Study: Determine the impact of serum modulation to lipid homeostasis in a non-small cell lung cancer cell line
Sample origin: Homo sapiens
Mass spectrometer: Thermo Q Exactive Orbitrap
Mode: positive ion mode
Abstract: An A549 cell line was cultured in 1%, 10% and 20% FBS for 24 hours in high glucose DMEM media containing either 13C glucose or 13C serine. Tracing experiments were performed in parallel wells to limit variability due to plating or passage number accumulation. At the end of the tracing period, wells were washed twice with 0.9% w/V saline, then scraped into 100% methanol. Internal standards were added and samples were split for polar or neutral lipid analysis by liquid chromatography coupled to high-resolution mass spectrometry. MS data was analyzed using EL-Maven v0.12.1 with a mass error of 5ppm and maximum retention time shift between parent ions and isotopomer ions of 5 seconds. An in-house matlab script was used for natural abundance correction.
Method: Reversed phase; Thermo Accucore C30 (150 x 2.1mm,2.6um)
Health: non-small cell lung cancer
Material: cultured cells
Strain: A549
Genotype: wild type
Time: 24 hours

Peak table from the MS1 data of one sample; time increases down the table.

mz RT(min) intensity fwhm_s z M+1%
621.628 21.13 1.5e5 6 1 46
680.686 21.13 1.4e5 5 - -
684.699 21.13 1.3e5 5 - -
678.680 21.13 1.1e5 4 - -
556.530 21.14 6.7e5 6 1 34
561.486 21.14 1.9e5 6 1 37
636.629 21.14 1.9e5 6 1 50
283.263 21.14 1.7e5 9 - -
688.621 21.14 1.2e5 7 - -
1142.366 21.18 1.4e5 5 1 107
817.653 21.19 2.1e5 5 1 48
812.698 21.20 4.8e5 6 1 44
856.723 21.23 2.6e5 6 - -
517.509 21.23 2.3e5 25 - -
1066.799 21.23 1.9e5 6 2 68
1063.301 21.23 1.7e5 6 - -
878.701 21.23 1.1e5 3 - -
1063.801 21.24 4.0e5 5 2 152
575.550 21.27 1.1e5 20 - -
880.760 21.27 1.1e5 6 - -
587.585 21.29 1.4e5 6 - -
684.613 21.30 7.3e5 8 1 42
607.566 21.30 5.6e5 6 1 32
647.558 21.30 5.1e5 7 1 40
341.305 21.30 2.7e5 8 - -
572.523 21.30 1.5e5 18 - -
685.675 21.31 1.2e5 8 - -
622.605 21.32 3.1e5 6 1 31
619.595 21.32 1.6e5 11 - -
613.636 21.32 1.6e5 6 1 51
580.605 21.32 1.4e5 5 - -
821.726 21.32 1.3e5 10 1 47
592.646 21.32 1.2e5 6 - -
598.616 21.33 4.1e5 6 1 41
612.663 21.33 3.7e5 6 1 35
610.656 21.33 3.6e5 6 1 39
602.630 21.33 3.2e5 6 1 31
608.650 21.33 2.9e5 6 1 47
620.598 21.33 2.8e5 6 - -
606.643 21.33 2.4e5 5 1 46
